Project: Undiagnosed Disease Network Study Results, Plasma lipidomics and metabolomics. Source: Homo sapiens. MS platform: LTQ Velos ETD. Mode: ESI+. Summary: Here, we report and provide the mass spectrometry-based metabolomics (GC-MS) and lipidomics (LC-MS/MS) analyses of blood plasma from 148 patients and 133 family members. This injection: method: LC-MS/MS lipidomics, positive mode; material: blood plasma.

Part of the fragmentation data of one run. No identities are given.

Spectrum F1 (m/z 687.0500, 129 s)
330.9424  5
395.0562  6
554.0635  8
567.0490  13
568.0579  6
578.0205  7
579.0262  34
580.1735  9
597.1362  8
640.1849  14
641.0493  100
642.0444  24
668.0778  9
669.0663  33
670.1375  12

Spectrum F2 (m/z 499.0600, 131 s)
160.0909  4
247.0888  11
340.1270  3
364.9494  16
365.9852  100
369.1123  8
383.1497  6
383.9947  15
411.3167  6
419.0451  4
436.1252  4
437.0434  21
439.1522  8
440.1565  3
453.2056  6
454.2882  5
455.1553  17
480.2473  9
481.1797  22
482.3266  6
490.3136  4
499.0618  90

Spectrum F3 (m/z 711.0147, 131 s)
247.0929  2
294.9904  2
296.9883  2
309.0062  2
311.0024  2
355.0122  100
356.0154  12
357.0092  86
418.9304  1
665.0165  1
711.0152  16

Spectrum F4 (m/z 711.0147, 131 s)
267.0859  3
295.1115  4
309.2130  2
311.0799  3
355.0098  100
356.0532  13
357.0247  84
358.0845  9
376.0850  2
463.1522  2
534.1584  2
591.2942  2
603.1360  2
622.2542  2
650.5638  3
664.1555  5
665.1288  46
666.0922  12
667.2495  5
692.4382  7
693.2791  43
694.4902  10

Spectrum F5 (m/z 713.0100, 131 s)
247.0903  1
294.9913  1
309.0058  2
355.0122  100
356.0158  12
357.0094  79
358.0112  22
359.0081  82
420.9302  1
623.0185  1
667.0064  3
713.0135  43

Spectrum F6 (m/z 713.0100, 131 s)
294.9813  6
309.1192  4
311.0131  3
313.0373  3
354.9956  100
356.0550  17
357.0072  90
357.9951  34
359.0141  85
359.9744  6
465.1027  3
467.2224  3
583.3672  3
605.0276  4
623.2094  4
666.0166  12
667.0387  57
668.0922  10
669.1196  8
694.0541  8
695.0917  37
696.2593  7

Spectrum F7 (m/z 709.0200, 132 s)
295.0577  1
308.8599  2
349.0845  1
350.1197  2
351.0452  5
352.0258  1
354.9769  100
355.9756  5
359.0182  2
373.0737  2
429.8418  2
600.7328  2
619.2186  2
621.2582  1
649.3018  2
662.4483  3
663.0786  25
664.0864  5
665.0338  5
690.3970  4
691.1069  19
692.1953  2

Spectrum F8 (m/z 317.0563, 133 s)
124.0522  3
171.0477  3
173.1738  3
206.2467  2
207.2539  3
211.1770  4
227.2617  3
235.1826  4
241.1664  2
243.2497  3
254.9037  4
257.2807  3
271.0569  88
289.1426  66
299.0927  100
300.2596  14

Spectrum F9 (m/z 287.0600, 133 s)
119.0055  1
171.0450  1
172.0281  2
177.0677  16
181.0651  14
182.0129  4
183.0447  2
195.0457  2
198.0080  3
199.0757  9
207.0445  19
213.0564  2
225.0550  80
227.0361  2
229.0510  2
243.0656  29
251.0343  22
261.0763  3
269.0448  100

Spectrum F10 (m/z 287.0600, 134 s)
177.1075  4
181.1499  1
187.1525  2
199.1530  1
207.1331  1
213.1360  1
225.0359  28
227.1790  3
241.1521  3
243.1465  9
245.2124  3
251.0986  3
259.2716  2
269.0696  100
270.1745  4

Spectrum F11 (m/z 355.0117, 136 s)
167.1720  2
169.1333  2
185.1874  3
205.1302  2
207.1813  2
223.2146  6
225.1418  5
229.1171  2
239.1190  8
247.1796  15
267.1910  7
292.9687  35
295.0502  49
297.2358  5
307.3309  3
309.0989  78
310.2674  7
311.1916  10
319.3250  6
332.3618  2
337.1723  100
338.1603  11

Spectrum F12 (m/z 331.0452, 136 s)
225.0569  5
269.0324  13
271.1151  2
285.2123  1
287.0447  100
312.3194  1
313.2164  4
314.3089  1

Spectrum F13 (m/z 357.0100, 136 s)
143.0818  2
160.0616  1
229.0822  1
240.9978  1
247.0931  11
252.9980  2
267.0140  2
295.0096  1
295.9937  1
296.9877  17
310.0091  1
311.0032  16
313.0179  2
338.9964  1
357.0094  100

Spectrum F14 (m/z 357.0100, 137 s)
170.1684  7
171.1577  6
247.1540  10
251.2064  7
257.2048  5
259.3095  6
269.2750  6
283.2647  6
294.1065  5
295.0450  25
297.0124  44
298.0193  8
299.3560  13
311.1367  69
312.1120  9
313.0187  11
321.1905  18
325.3027  9
329.2481  5
338.1774  11
339.1525  100
340.2241  17

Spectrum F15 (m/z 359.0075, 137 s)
153.1541  5
169.1048  5
221.2516  4
229.1676  5
247.1075  9
253.2590  4
255.0110  4
285.1499  4
287.2301  5
295.2296  5
296.9983  21
298.1528  12
299.0671  29
306.0882  6
313.0412  52
313.9989  7
315.1108  9
323.1281  9
327.1199  4
331.3681  5
341.0449  100
342.2635  54

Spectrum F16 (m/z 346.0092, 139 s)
112.0997  39
140.0032  3
143.0029  3
158.0141  3
168.0348  7
172.0297  3
183.9935  4
186.0089  8
186.0455  13
199.0169  11
200.9727  3
212.0247  14
214.0393  13
214.0533  6
217.0275  6
229.9988  8
230.0345  4
232.0625  2
243.0069  23
258.0302  100
284.0204  4
302.0189  48

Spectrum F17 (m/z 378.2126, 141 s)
97.0491  18
99.0194  28
101.1412  13
111.1378  9
113.0441  16
115.0655  18
123.1114  11
139.1051  6
141.1335  12
157.0266  41
159.1480  7
248.1929  14
315.1935  22
318.1469  9
320.1469  6
332.2806  9
333.1865  19
334.3239  8
343.2226  25
360.2450  61
361.1467  100
378.2099  81

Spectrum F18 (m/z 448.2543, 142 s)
99.0932  12
111.0616  7
113.0815  9
115.0962  9
123.0534  12
137.0394  8
141.1388  7
157.0668  12
169.0906  18
187.0670  7
318.2296  21
355.3442  8
371.2755  16
373.3737  7
385.3157  14
388.3545  7
395.3152  9
403.2420  13
412.2774  8
413.2513  28
430.4859  70
431.2709  100

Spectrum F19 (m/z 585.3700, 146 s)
184.1201  41
202.0631  17
284.1620  86
285.1368  4
297.1032  4
298.1498  4
299.1604  8
302.2428  9
385.2769  23
402.2332  8
455.2291  6
467.3257  30
485.3218  100
497.3185  4
509.3183  4
525.3577  4
527.3158  13
541.3006  4
550.3373  4
566.4184  4
567.3299  29
568.2410  34

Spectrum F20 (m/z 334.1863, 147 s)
97.1182  28
99.0979  15
101.1390  27
113.1438  23
115.0818  17
123.0995  8
125.1366  9
131.1435  6
141.1411  6
149.0702  13
157.1601  21
167.2012  12
169.1573  15
171.1596  28
183.2022  6
186.9547  7
204.1005  8
274.1700  10
290.3163  14
299.1859  13
316.2108  53
317.1699  100

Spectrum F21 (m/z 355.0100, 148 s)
167.0497  4
171.1182  6
183.2356  3
199.1872  5
229.1634  4
239.1487  3
249.1649  4
255.1511  10
267.1431  6
281.3147  5
293.1906  9
295.0885  20
297.1916  7
309.1065  34
311.2174  7
319.3468  12
320.3268  7
323.1679  4
327.2771  4
336.2549  15
337.2142  100
338.3059  51

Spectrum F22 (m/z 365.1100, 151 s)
179.0272  11
185.0690  94
193.0872  35
194.1393  17
203.0450  93
207.0631  14
209.1341  13
223.0849  15
235.1616  17
247.1206  22
251.1237  63
263.2053  14
265.1143  46
277.1531  37
293.1617  13
305.2190  66
307.1544  33
319.2044  20
320.1992  11
346.1839  11
347.2371  100
348.2035  22

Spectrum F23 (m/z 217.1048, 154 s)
107.1113  6
111.0288  22
119.0178  9
123.0144  5
135.0600  17
140.1572  5
143.1880  10
155.1366  33
157.1488  5
159.1608  8
161.1942  15
171.0929  24
173.1469  91
174.1116  8
175.1418  25
175.9572  6
181.2344  11
185.2150  5
189.0621  22
198.2014  9
199.1602  100
200.1263  5

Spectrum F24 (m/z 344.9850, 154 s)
104.9924  100
180.9788  11
262.9015  2
262.9820  71
280.9094  1

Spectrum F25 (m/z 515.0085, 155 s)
104.9923  33
186.9957  100
268.9184  3
268.9989  49

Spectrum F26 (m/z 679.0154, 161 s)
104.9922  11
186.9957  48
268.9184  5
268.9989  100
350.9191  8
351.0013  1

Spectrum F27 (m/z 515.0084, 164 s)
104.9923  31
186.9142  1
186.9957  100
268.9169  4
268.9988  48

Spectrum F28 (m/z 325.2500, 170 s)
160.9749  1
178.1507  2
193.1702  1
206.1891  1
229.2734  2
237.1769  3
243.0300  1
255.2079  10
262.2466  5
264.3154  1
272.2631  26
273.2300  19
290.2371  100
291.1881  11
307.3264  30
308.2501  62

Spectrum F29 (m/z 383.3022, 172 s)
123.0328  2
137.1034  3
139.0362  2
181.0346  2
197.1569  2
225.1935  2
251.1643  2
253.0962  11
267.1169  2
269.1109  3
281.2213  2
295.1303  8
301.1057  2
309.0952  4
323.2307  5
325.2398  100
325.9111  3
337.2428  2
345.3002  2
351.2129  2
365.2613  10
383.3019  67

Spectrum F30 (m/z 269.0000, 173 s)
95.0852  5
104.9923  100
109.0652  3
123.0417  18
123.0802  5
137.0596  3
155.0686  5
165.0901  4
169.0477  3
181.0838  26
186.9128  13
186.9957  30
193.1322  6
195.0991  3
197.0793  3
209.0810  5
209.1157  6
211.0938  5
251.1256  5
251.1678  4
251.2002  10
252.2052  5

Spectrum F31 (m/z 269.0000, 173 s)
97.1259  4
123.0236  16
125.0784  3
127.1130  3
137.1140  6
155.1336  5
165.0990  7
169.1246  9
181.0750  25
187.0138  41
195.1390  8
197.1445  3
209.1462  16
211.0762  9
223.1256  10
227.1808  7
233.2199  14
234.2067  4
237.1784  5
250.2504  5
251.1766  100
252.1888  20

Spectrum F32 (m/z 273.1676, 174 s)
145.1291  1
147.1572  1
161.1042  2
163.0867  1
171.1456  1
173.1635  1
175.2057  4
177.1733  1
189.1981  3
191.0470  1
203.1442  1
213.1319  3
215.0549  2
227.2392  7
231.1880  1
237.2725  6
238.2406  1
241.2089  1
245.1895  3
255.1897  29
256.2372  10
273.1645  100

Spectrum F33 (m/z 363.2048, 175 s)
97.0645  1
100.0141  1
100.8974  1
158.0000  1
159.0100  1
191.0695  1
193.0841  1
248.2444  1
270.0161  1
287.9038  1
309.1872  1
345.2101  1
360.9185  1
363.2045  100

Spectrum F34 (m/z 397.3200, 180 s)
123.0489  2
207.0589  3
209.1135  4
211.0931  2
225.1257  2
237.1629  2
239.0927  2
251.1135  2
267.0497  8
281.2021  2
283.1275  3
297.1616  2
309.1420  4
323.1520  4
325.1712  2
337.1204  6
339.2320  100
351.2243  4
361.1960  3
365.2236  2
379.1295  17
380.3094  2

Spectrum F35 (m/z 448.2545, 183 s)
97.0547  10
99.1240  12
109.0775  9
111.0416  7
113.0261  8
115.0948  15
123.0466  11
157.0598  12
169.0596  23
187.1158  6
204.1272  6
318.2064  23
371.1265  12
381.2174  7
385.2841  9
395.3052  6
397.3441  7
403.3493  9
413.3593  34
429.2957  11
430.3644  56
431.2440  100

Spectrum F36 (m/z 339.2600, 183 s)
123.0448  6
165.1008  4
209.0837  11
225.2192  4
243.2480  5
251.1095  12
261.2682  10
265.1464  4
267.1962  4
269.2475  9
276.2348  11
278.2875  11
279.1688  15
281.1473  5
286.2540  24
287.2282  18
293.2797  7
303.2467  7
304.2757  100
305.2564  16
321.2800  97
322.2495  88

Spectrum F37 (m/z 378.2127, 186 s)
95.1077  13
97.0859  35
99.0181  47
101.0829  14
111.0608  29
113.0435  23
115.1162  43
123.1251  16
124.9609  9
139.1087  9
141.1047  21
142.1532  11
155.0713  10
157.0228  54
159.1380  14
171.0998  13
248.1628  21
317.8766  17
343.1479  22
346.2559  11
360.2399  100
361.1819  58

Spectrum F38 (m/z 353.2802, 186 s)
192.1608  1
206.1877  2
220.2029  2
265.2397  2
275.2417  3
283.1590  9
290.2684  4
292.2479  2
293.2429  1
300.2435  31
301.2224  15
317.3546  2
318.2700  100
319.2096  16
335.3481  62
336.2637  96

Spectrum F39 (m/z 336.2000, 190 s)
101.1264  4
115.0250  4
139.1382  2
141.0795  2
149.1470  2
159.1286  2
222.0938  2
247.2996  2
248.2515  3
269.2597  2
275.2052  4
276.1127  4
277.1944  12
278.1323  3
283.1985  3
290.3319  6
292.3132  2
294.2890  2
300.2159  16
301.2956  14
318.2361  100
319.2224  50

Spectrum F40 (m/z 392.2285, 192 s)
97.1057  15
99.0698  25
101.0134  10
111.0501  11
113.0480  34
115.0601  9
123.1351  10
127.0937  8
148.9986  8
157.0504  27
169.1485  7
171.0565  8
262.1162  7
329.2227  13
332.3988  8
341.2012  10
347.2154  10
356.3660  8
357.1513  34
373.3613  8
374.2547  55
375.1797  100

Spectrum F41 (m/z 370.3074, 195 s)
147.0998  8
225.1254  18
226.2585  6
240.0824  8
241.0840  10
243.2240  7
244.2951  6
254.2372  7
282.1810  8
294.3345  24
296.2581  7
307.3022  8
309.2346  6
310.1476  17
311.1662  10
312.2829  23
324.2355  11
325.2314  26
334.2760  21
335.2635  21
352.1896  82
353.1844  100

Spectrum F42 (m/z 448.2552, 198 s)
97.0462  14
99.0293  16
101.0578  8
109.0263  11
113.0361  15
115.0713  15
123.0372  14
125.1101  8
141.1594  8
157.0695  13
169.0974  23
204.1910  11
318.2003  43
371.2095  11
381.3343  9
385.2175  17
395.3006  8
403.2846  15
413.0635  44
429.5030  20
430.5205  73
431.2586  100

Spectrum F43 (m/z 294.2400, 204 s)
139.1313  2
149.1919  1
156.0906  3
161.0764  2
163.1639  1
170.1368  5
179.2253  2
184.1581  3
193.1495  1
196.1266  2
198.1478  2
210.1808  2
224.2370  2
231.1862  2
241.2200  6
258.2535  2
259.2242  12
275.2198  2
276.2872  36
277.2289  100
294.2422  5

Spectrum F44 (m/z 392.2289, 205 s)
95.0881  7
99.0201  25
109.0888  6
111.1218  10
113.0160  25
115.0750  14
123.1042  10
125.0988  7
137.1085  7
157.0642  28
169.1483  7
181.1992  6
262.1927  11
315.1458  10
329.2661  12
332.1893  13
346.2925  6
347.2676  6
348.3323  6
357.1073  39
374.3249  68
375.1728  100

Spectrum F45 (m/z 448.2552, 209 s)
99.0228  12
109.0583  8
111.1320  9
113.0316  12
115.1220  11
123.0839  10
125.1339  8
139.1605  7
141.1178  9
157.0475  16
169.1915  21
318.1616  32
371.2703  13
385.2455  12
388.2236  7
397.1303  7
403.3244  12
412.3310  9
413.2943  26
429.3308  11
430.3744  60
431.2668  100

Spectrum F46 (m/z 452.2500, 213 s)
97.0726  17
99.0057  32
101.0519  12
111.0747  17
113.0558  39
115.0907  13
123.0967  17
137.0670  11
157.1339  13
322.3069  12
364.3444  12
391.3239  11
392.2313  18
393.2714  20
394.3503  13
406.3617  10
407.3857  14
417.3160  13
418.3796  12
433.3513  39
434.3320  100
435.3577  61

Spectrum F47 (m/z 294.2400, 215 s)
135.1776  1
153.1548  1
156.1441  1
170.1177  7
175.1602  2
182.2010  1
184.1267  3
196.1907  1
198.1569  3
210.1829  3
224.2445  2
231.2180  1
241.2363  4
259.2383  12
275.3342  2
276.2815  30
277.2281  100

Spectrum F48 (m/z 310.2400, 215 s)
107.0857  1
109.1013  1
125.0964  2
147.1178  1
149.0963  1
156.1024  2
163.1125  1
167.1075  1
169.1227  1
170.1180  5
181.1225  1
229.1952  1
247.2065  5
257.1912  4
265.2173  4
274.2169  1
275.2014  27
292.2275  7
293.2119  100
293.2490  1
293.2619  1
310.2375  63

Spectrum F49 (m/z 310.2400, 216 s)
156.1130  2
170.1455  5
250.1588  1
252.1235  1
257.1677  4
264.2573  1
265.1876  1
274.2093  5
275.2229  12
282.2288  2
292.2565  100
293.1793  90
293.8212  3

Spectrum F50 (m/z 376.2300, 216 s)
97.0578  12
99.0445  33
101.1139  4
111.0288  4
113.0437  7
115.0532  5
123.1587  8
125.1365  4
141.1124  5
157.0239  49
169.0228  6
246.1745  7
299.1994  6
301.1421  4
313.2016  7
316.0111  6
317.0291  4
331.1937  15
341.1371  39
357.3770  7
358.2563  25
359.1327  100

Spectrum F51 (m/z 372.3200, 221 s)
123.0311  4
227.1253  3
245.2148  3
253.0841  3
256.2159  3
267.1763  4
269.2136  4
283.2932  8
291.2234  3
295.1381  7
296.3691  4
309.3189  13
312.3471  5
314.2605  5
326.2256  5
327.2304  29
334.3049  4
336.3014  3
337.2337  26
354.2477  26
355.1690  100
355.8870  4

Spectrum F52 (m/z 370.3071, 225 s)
123.1643  8
189.2272  7
238.1716  7
239.1858  7
240.0578  7
241.1151  17
243.2793  7
258.1764  7
259.3279  7
282.1532  6
294.2177  21
307.2998  16
308.2728  6
310.1895  19
311.1313  10
312.3052  21
324.3339  14
325.2309  32
334.2656  33
335.2087  18
352.2138  100
353.2744  81

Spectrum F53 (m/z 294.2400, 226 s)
135.1646  1
165.1361  1
168.1788  1
170.1189  8
175.1567  1
182.1985  2
184.1736  2
196.2019  2
210.2617  3
224.2426  2
231.2399  1
241.2207  4
258.2600  1
259.2459  13
275.2400  1
276.2731  29
277.2198  100

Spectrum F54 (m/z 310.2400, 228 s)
95.0853  1
109.1015  1
121.1014  1
127.1120  1
139.0755  1
149.0968  1
153.0910  1
156.1022  2
163.1123  1
167.1067  1
170.1181  2
181.1226  2
195.1379  1
229.1960  2
247.2062  6
257.1905  4
265.2172  4
275.2010  37
292.2277  10
293.2117  100
293.2477  2
310.2370  83

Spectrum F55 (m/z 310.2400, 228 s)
156.0862  2
170.1916  2
184.1805  2
198.2141  1
212.1354  1
222.1348  1
247.3109  1
252.2626  1
257.2887  2
265.2934  1
274.1739  5
275.2149  16
282.2780  1
292.2172  100
293.2119  96

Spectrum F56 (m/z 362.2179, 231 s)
97.0305  15
99.0121  20
101.1010  14
111.1229  8
113.1030  10
115.0978  9
123.0785  9
141.1315  3
157.0986  15
171.1265  4
181.1681  4
215.0790  3
232.1045  9
274.1450  3
285.0982  6
299.1794  12
302.2499  7
316.2938  3
317.2299  11
327.2191  6
344.3169  39
345.1606  100

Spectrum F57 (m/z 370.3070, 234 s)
135.0669  5
161.1363  11
203.2415  6
219.2523  5
223.1272  9
233.2244  7
241.1665  71
274.1821  7
282.1479  6
288.3520  9
307.0498  8
310.2123  12
312.3241  20
324.3419  13
325.2553  31
327.2140  7
328.1885  6
334.2673  24
335.2079  15
352.2798  66
353.1450  100
370.3106  66

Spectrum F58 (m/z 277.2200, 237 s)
135.0762  10
137.0389  7
147.0874  8
149.0583  40
151.0621  13
163.1134  8
165.1853  50
175.0934  8
179.1140  87
193.1179  13
203.0540  40
205.0361  11
207.0782  11
217.1873  9
221.0485  12
231.1434  20
235.1425  7
241.1775  23
242.1464  10
249.2564  12
259.1741  100
260.1871  47

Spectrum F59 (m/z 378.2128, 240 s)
85.0671  14
97.0951  48
99.0609  57
101.0646  26
111.1010  27
113.0563  44
115.1214  49
123.0961  32
137.1412  10
141.1154  22
142.1312  13
157.1637  22
231.2112  13
248.1469  26
315.1506  13
318.2098  19
332.1561  11
342.2515  19
343.2225  16
359.4018  18
360.2844  100
361.2515  95

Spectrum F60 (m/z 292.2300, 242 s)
149.1096  2
151.1580  2
154.1345  2
156.0932  6
159.1616  3
163.1383  3
166.0999  4
170.0922  5
177.1431  4
180.1282  2
184.1231  5
191.1667  2
194.1320  5
208.1813  2
215.1511  4
222.1750  3
229.2025  2
239.1571  9
247.1513  2
257.1826  28
274.2433  37
275.1890  100

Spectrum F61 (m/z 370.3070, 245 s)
135.1469  6
183.1534  6
189.1865  6
211.1816  6
239.1899  7
240.1967  7
243.1833  10
244.2971  8
257.2326  8
282.2561  8
294.2175  13
307.2652  8
310.1501  16
311.1587  8
312.2533  12
324.4012  10
325.2386  30
328.1628  7
334.3289  27
335.2379  13
352.2322  80
353.1686  100

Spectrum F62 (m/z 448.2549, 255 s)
97.0399  8
99.0283  12
109.0607  7
113.0776  8
115.0955  12
122.9986  11
125.0254  5
141.0711  7
157.0032  12
169.0677  16
187.1371  6
204.0895  7
318.1569  26
371.2470  9
391.0410  11
392.0966  100
403.2869  5
412.4377  8
413.1936  24
429.3481  9
430.3265  38
431.2130  81

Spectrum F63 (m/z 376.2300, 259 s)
97.0809  13
99.0517  33
101.1066  4
109.0310  6
111.1331  7
113.0188  10
115.0877  6
123.0680  7
125.1027  5
132.1720  4
141.1518  7
155.1053  6
157.0583  53
169.0846  8
299.1692  7
313.2455  6
316.2973  4
331.2053  4
341.0816  41
357.4359  7
358.4163  25
359.1465  100
